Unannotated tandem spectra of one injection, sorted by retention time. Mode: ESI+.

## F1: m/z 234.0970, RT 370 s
mz[95.088] = 9, mz[105.037] = 14, mz[105.073] = 16, mz[106.076] = 9, mz[121.028] = 14, mz[129.071] = 100, mz[129.079] = 27, mz[149.019] = 28, mz[149.030] = 23, mz[156.083] = 87, mz[157.085] = 33, mz[170.990] = 15, mz[175.153] = 15, mz[201.125] = 10, mz[205.076] = 10, mz[207.180] = 9, mz[218.098] = 16, mz[219.107] = 17

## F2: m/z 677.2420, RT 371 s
mz[145.052] = 23, mz[146.052] = 16, mz[160.076] = 100, mz[174.087] = 18, mz[182.164] = 20, mz[214.092] = 17, mz[289.125] = 25, mz[289.137] = 31, mz[302.108] = 12, mz[335.103] = 14, mz[337.112] = 12, mz[529.883] = 12, mz[549.395] = 17, mz[578.088] = 17, mz[605.942] = 12, mz[612.927] = 13, mz[668.960] = 14, mz[669.462] = 31

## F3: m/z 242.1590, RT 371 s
mz[171.107] = 11, mz[172.110] = 4, mz[184.114] = 14, mz[185.118] = 4, mz[185.129] = 5, mz[186.130] = 4, mz[198.130] = 13, mz[198.139] = 4, mz[199.138] = 28, mz[200.140] = 6, mz[200.154] = 6, mz[212.142] = 9, mz[212.152] = 5, mz[213.152] = 100, mz[214.159] = 11, mz[226.162] = 8, mz[227.167] = 25, mz[227.176] = 10

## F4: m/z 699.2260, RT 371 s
mz[114.089] = 11, mz[275.080] = 12, mz[281.120] = 14, mz[297.070] = 15, mz[303.138] = 13, mz[317.095] = 14, mz[335.093] = 22, mz[361.148] = 12, mz[379.078] = 64, mz[379.093] = 100, mz[380.093] = 11, mz[422.225] = 10, mz[519.193] = 14, mz[550.644] = 10, mz[593.214] = 28, mz[637.197] = 15, mz[651.811] = 12, mz[690.963] = 28

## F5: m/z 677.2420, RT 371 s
mz[160.077] = 100, mz[283.090] = 39, mz[289.132] = 34, mz[304.130] = 47, mz[309.110] = 34, mz[332.118] = 39, mz[336.119] = 36, mz[386.212] = 29, mz[499.800] = 29, mz[512.372] = 29, mz[540.897] = 26, mz[549.396] = 37, mz[554.308] = 29, mz[556.879] = 27, mz[598.229] = 35, mz[621.262] = 32, mz[669.468] = 80, mz[669.974] = 97

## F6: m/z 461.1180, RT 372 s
mz[111.054] = 1, mz[114.091] = 1, mz[149.024] = 9, mz[189.052] = 1, mz[189.060] = 4, mz[207.066] = 31, mz[208.062] = 2, mz[215.091] = 2, mz[215.101] = 1, mz[237.072] = 3, mz[247.060] = 16, mz[255.082] = 1, mz[265.108] = 100, mz[266.110] = 5, mz[266.121] = 4, mz[287.086] = 3, mz[287.100] = 1, mz[333.202] = 1

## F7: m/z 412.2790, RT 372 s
mz[100.111] = 12, mz[113.115] = 8, mz[114.091] = 100, mz[166.126] = 27, mz[190.162] = 11, mz[196.170] = 19, mz[196.180] = 11, mz[209.163] = 9, mz[213.198] = 15, mz[228.160] = 14, mz[251.120] = 41, mz[251.131] = 40, mz[266.217] = 10, mz[277.035] = 9, mz[309.265] = 8, mz[332.134] = 13, mz[349.204] = 40, mz[378.326] = 15

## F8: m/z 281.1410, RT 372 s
mz[95.085] = 50, mz[106.077] = 25, mz[119.090] = 26, mz[123.039] = 28, mz[123.083] = 31, mz[132.005] = 26, mz[134.095] = 36, mz[146.057] = 26, mz[158.069] = 26, mz[176.117] = 27, mz[179.030] = 47, mz[191.085] = 27, mz[194.057] = 38, mz[216.275] = 27, mz[235.158] = 28, mz[238.161] = 34, mz[243.104] = 100, mz[267.163] = 35

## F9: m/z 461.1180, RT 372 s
mz[114.094] = 1, mz[149.024] = 8, mz[157.051] = 1, mz[189.056] = 4, mz[197.044] = 1, mz[207.066] = 28, mz[208.068] = 2, mz[215.089] = 2, mz[237.074] = 5, mz[238.078] = 1, mz[247.056] = 12, mz[247.066] = 5, mz[248.062] = 1, mz[265.107] = 100, mz[266.114] = 8, mz[287.082] = 1, mz[287.099] = 3, mz[333.207] = 1

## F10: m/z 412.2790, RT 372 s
mz[100.117] = 13, mz[114.092] = 93, mz[114.099] = 40, mz[115.094] = 13, mz[131.091] = 14, mz[138.128] = 24, mz[155.131] = 28, mz[166.124] = 24, mz[167.132] = 14, mz[186.137] = 15, mz[227.182] = 12, mz[251.126] = 100, mz[266.108] = 12, mz[309.252] = 14, mz[346.141] = 14, mz[349.201] = 56, mz[396.327] = 12, mz[397.309] = 11

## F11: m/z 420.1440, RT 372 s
mz[130.064] = 2, mz[149.025] = 8, mz[207.066] = 13, mz[231.091] = 5, mz[231.099] = 2, mz[244.098] = 5, mz[255.094] = 11, mz[256.095] = 3, mz[265.112] = 5, mz[346.140] = 2, mz[358.135] = 14, mz[359.142] = 78, mz[360.149] = 34, mz[361.153] = 3, mz[374.131] = 2, mz[388.146] = 8, mz[389.152] = 100, mz[390.157] = 24

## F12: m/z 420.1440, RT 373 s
mz[149.023] = 3, mz[157.053] = 2, mz[189.060] = 3, mz[207.067] = 15, mz[215.101] = 4, mz[231.091] = 3, mz[255.093] = 12, mz[346.132] = 3, mz[358.135] = 5, mz[358.147] = 3, mz[359.142] = 70, mz[360.143] = 16, mz[360.158] = 14, mz[361.147] = 3, mz[361.162] = 9, mz[388.144] = 8, mz[389.152] = 100, mz[390.158] = 23

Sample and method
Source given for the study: cover crops
Study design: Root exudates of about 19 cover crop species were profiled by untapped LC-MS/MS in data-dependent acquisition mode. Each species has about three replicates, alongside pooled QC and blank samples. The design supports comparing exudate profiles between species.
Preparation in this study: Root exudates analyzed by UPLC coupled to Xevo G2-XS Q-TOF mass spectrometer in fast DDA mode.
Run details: material: root exudate
Dataset: CoverCrop RootExudates LCMS/MS DDA
Tags: cover crops
Accession: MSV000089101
